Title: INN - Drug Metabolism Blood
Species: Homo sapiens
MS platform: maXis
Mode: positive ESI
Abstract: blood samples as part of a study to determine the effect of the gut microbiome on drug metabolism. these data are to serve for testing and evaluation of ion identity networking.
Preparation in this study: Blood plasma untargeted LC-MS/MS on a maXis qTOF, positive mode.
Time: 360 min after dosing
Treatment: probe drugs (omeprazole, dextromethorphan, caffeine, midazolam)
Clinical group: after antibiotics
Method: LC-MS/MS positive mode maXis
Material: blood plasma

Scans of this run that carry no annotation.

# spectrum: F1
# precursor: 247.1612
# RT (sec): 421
| peak_mz | height |
| --- | --- |
| 80.0494 | 3 |
| 80.9467 | 11 |
| 90.9794 | 2 |
| 124.0284 | 4 |
| 124.0575 | 3 |
| 124.0875 | 100 |
| 125.0676 | 2 |
| 131.0903 | 2 |
| 148.0846 | 5 |
| 165.1120 | 2 |
| 189.1143 | 7 |
| 206.1407 | 6 |
| 207.1469 | 5 |

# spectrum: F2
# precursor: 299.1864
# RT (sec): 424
| peak_mz | height |
| --- | --- |
| 82.9441 | 5 |
| 179.9408 | 7 |
| 184.8909 | 14 |
| 188.0808 | 10 |
| 255.1313 | 7 |
| 299.1837 | 100 |

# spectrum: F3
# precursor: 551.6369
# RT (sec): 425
| peak_mz | height |
| --- | --- |
| 82.9449 | 22 |
| 165.0194 | 21 |
| 187.9943 | 21 |
| 190.9039 | 20 |
| 217.0447 | 31 |
| 217.9402 | 21 |
| 283.2699 | 22 |
| 315.8536 | 24 |
| 337.1936 | 24 |
| 357.8650 | 20 |
| 382.9769 | 20 |
| 505.9281 | 21 |
| 549.3397 | 28 |
| 551.6304 | 100 |

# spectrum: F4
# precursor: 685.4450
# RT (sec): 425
| peak_mz | height |
| --- | --- |
| 101.0706 | 51 |
| 156.1425 | 56 |
| 196.8683 | 57 |
| 226.9477 | 91 |
| 247.9742 | 69 |
| 310.9344 | 53 |
| 325.8558 | 68 |
| 341.1645 | 62 |
| 402.7314 | 54 |
| 416.7557 | 57 |
| 447.3441 | 54 |
| 515.3698 | 59 |
| 647.4603 | 56 |
| 683.4473 | 100 |

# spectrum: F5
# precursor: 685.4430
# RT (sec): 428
| peak_mz | height |
| --- | --- |
| 80.9490 | 15 |
| 190.9011 | 11 |
| 254.7148 | 8 |
| 294.9413 | 7 |
| 352.8937 | 13 |
| 442.7834 | 8 |
| 443.7439 | 8 |
| 453.7326 | 9 |
| 461.8289 | 10 |
| 476.7990 | 9 |
| 491.8435 | 8 |
| 569.3793 | 7 |
| 683.5027 | 9 |
| 685.4351 | 100 |

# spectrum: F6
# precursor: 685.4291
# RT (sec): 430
| peak_mz | height |
| --- | --- |
| 146.9391 | 5 |
| 190.9055 | 4 |
| 216.9200 | 6 |
| 253.1124 | 6 |
| 277.1702 | 4 |
| 302.9812 | 6 |
| 333.0154 | 4 |
| 363.1683 | 6 |
| 569.4174 | 4 |
| 631.4422 | 4 |
| 661.9626 | 4 |
| 664.9913 | 5 |
| 683.4311 | 12 |
| 685.4360 | 100 |

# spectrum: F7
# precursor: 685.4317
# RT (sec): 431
| peak_mz | height |
| --- | --- |
| 216.9224 | 12 |
| 218.9227 | 5 |
| 232.9520 | 5 |
| 233.0304 | 5 |
| 255.9388 | 6 |
| 304.9459 | 6 |
| 307.0146 | 5 |
| 514.7107 | 5 |
| 519.9908 | 5 |
| 569.3792 | 8 |
| 665.9792 | 6 |
| 671.0811 | 5 |
| 683.4342 | 5 |
| 685.4390 | 100 |

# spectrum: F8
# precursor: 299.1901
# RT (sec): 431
| peak_mz | height |
| --- | --- |
| 82.9449 | 24 |
| 90.9623 | 51 |
| 91.9788 | 65 |
| 151.0770 | 29 |
| 164.9111 | 46 |
| 184.8892 | 100 |
| 212.1279 | 42 |
| 231.0988 | 53 |
| 232.8955 | 33 |
| 253.1843 | 44 |
| 275.9785 | 26 |

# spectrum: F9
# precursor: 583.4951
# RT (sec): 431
| peak_mz | height |
| --- | --- |
| 80.9449 | 19 |
| 190.9105 | 17 |
| 200.9586 | 12 |
| 226.9504 | 13 |
| 231.0718 | 18 |
| 248.8624 | 27 |
| 255.1392 | 14 |
| 297.1233 | 13 |
| 299.1438 | 21 |
| 368.8548 | 12 |
| 371.8256 | 14 |
| 393.2225 | 12 |
| 581.4993 | 13 |
| 583.4901 | 100 |

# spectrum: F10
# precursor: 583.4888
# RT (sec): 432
| peak_mz | height |
| --- | --- |
| 96.9268 | 14 |
| 190.9062 | 16 |
| 216.9220 | 17 |
| 218.9243 | 14 |
| 245.9512 | 12 |
| 248.8549 | 17 |
| 252.8757 | 12 |
| 357.1864 | 10 |
| 414.0266 | 11 |
| 422.7114 | 11 |
| 455.4371 | 13 |
| 527.3923 | 12 |
| 581.4837 | 25 |
| 583.4911 | 100 |

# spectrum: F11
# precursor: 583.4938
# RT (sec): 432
| peak_mz | height |
| --- | --- |
| 80.9444 | 17 |
| 226.9504 | 12 |
| 254.1150 | 11 |
| 284.9092 | 11 |
| 320.8727 | 9 |
| 331.0231 | 9 |
| 343.7600 | 15 |
| 353.2564 | 11 |
| 371.2376 | 10 |
| 378.8211 | 10 |
| 454.8586 | 9 |
| 507.1222 | 10 |
| 580.5073 | 18 |
| 583.4877 | 100 |

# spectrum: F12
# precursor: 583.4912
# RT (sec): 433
| peak_mz | height |
| --- | --- |
| 80.9466 | 6 |
| 132.9895 | 5 |
| 218.9276 | 5 |
| 226.9614 | 7 |
| 233.9161 | 6 |
| 248.8689 | 5 |
| 264.1190 | 5 |
| 294.8402 | 5 |
| 299.1370 | 6 |
| 317.1678 | 6 |
| 322.9239 | 5 |
| 443.1383 | 6 |
| 581.4772 | 7 |
| 583.4898 | 100 |

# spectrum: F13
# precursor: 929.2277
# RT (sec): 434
| peak_mz | height |
| --- | --- |
| 87.0435 | 15 |
| 286.0139 | 18 |
| 311.0147 | 17 |
| 335.8657 | 16 |
| 371.0991 | 23 |
| 426.8205 | 24 |
| 429.1419 | 15 |
| 457.2437 | 18 |
| 474.9801 | 22 |
| 556.6077 | 16 |
| 609.9207 | 17 |
| 640.7778 | 16 |
| 881.7716 | 24 |
| 929.2279 | 100 |

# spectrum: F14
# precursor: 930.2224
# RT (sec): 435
| peak_mz | height |
| --- | --- |
| 107.9664 | 13 |
| 140.9595 | 18 |
| 189.9008 | 15 |
| 350.8175 | 14 |
| 352.9026 | 15 |
| 371.0967 | 19 |
| 373.0980 | 15 |
| 430.0513 | 14 |
| 468.7986 | 14 |
| 597.7294 | 15 |
| 654.1594 | 15 |
| 832.9957 | 15 |
| 925.9637 | 17 |
| 930.2315 | 100 |

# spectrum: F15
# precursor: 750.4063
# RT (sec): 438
| peak_mz | height |
| --- | --- |
| 150.9382 | 6 |
| 200.9589 | 7 |
| 216.9198 | 7 |
| 218.9203 | 9 |
| 238.8604 | 7 |
| 293.8592 | 7 |
| 342.8708 | 10 |
| 520.2645 | 8 |
| 653.3025 | 8 |
| 693.3502 | 7 |
| 709.3794 | 100 |
| 710.3745 | 49 |
| 711.3756 | 32 |
| 712.3880 | 18 |

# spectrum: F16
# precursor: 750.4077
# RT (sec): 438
| peak_mz | height |
| --- | --- |
| 148.9314 | 7 |
| 216.9225 | 22 |
| 310.9711 | 7 |
| 359.0627 | 8 |
| 401.8280 | 8 |
| 401.9115 | 8 |
| 410.8445 | 11 |
| 614.8541 | 9 |
| 693.3539 | 13 |
| 709.3843 | 93 |
| 710.3920 | 43 |
| 711.3779 | 100 |
| 712.3937 | 18 |
| 713.3945 | 9 |

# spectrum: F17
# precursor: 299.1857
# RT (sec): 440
| peak_mz | height |
| --- | --- |
| 90.9756 | 100 |
| 108.0885 | 59 |
| 138.9804 | 41 |
| 184.8893 | 40 |
| 230.8723 | 48 |
| 249.0454 | 36 |
| 252.0482 | 40 |
| 252.8731 | 36 |
| 254.8644 | 24 |

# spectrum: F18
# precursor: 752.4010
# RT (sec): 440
| peak_mz | height |
| --- | --- |
| 324.8106 | 8 |
| 369.9388 | 8 |
| 431.1191 | 10 |
| 487.1713 | 8 |
| 596.7208 | 8 |
| 693.3572 | 20 |
| 694.3538 | 8 |
| 695.3495 | 12 |
| 709.3782 | 100 |
| 710.3819 | 66 |
| 711.3773 | 50 |
| 712.3882 | 36 |
| 713.4030 | 9 |
| 750.4244 | 8 |

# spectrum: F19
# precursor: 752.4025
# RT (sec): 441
| peak_mz | height |
| --- | --- |
| 145.9280 | 8 |
| 178.9825 | 8 |
| 219.0959 | 12 |
| 226.9498 | 8 |
| 300.8674 | 9 |
| 619.0203 | 8 |
| 631.4343 | 13 |
| 686.0401 | 7 |
| 693.3500 | 19 |
| 709.3802 | 100 |
| 710.3847 | 42 |
| 711.3936 | 39 |
| 712.3867 | 33 |
| 713.4058 | 8 |

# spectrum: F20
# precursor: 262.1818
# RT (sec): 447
| peak_mz | height |
| --- | --- |
| 126.0228 | 6 |
| 128.9546 | 4 |
| 137.0612 | 11 |
| 138.1030 | 5 |
| 161.0939 | 5 |
| 163.0789 | 4 |
| 164.0688 | 4 |
| 174.0647 | 4 |
| 176.1371 | 6 |
| 260.2354 | 4 |
| 262.1827 | 100 |
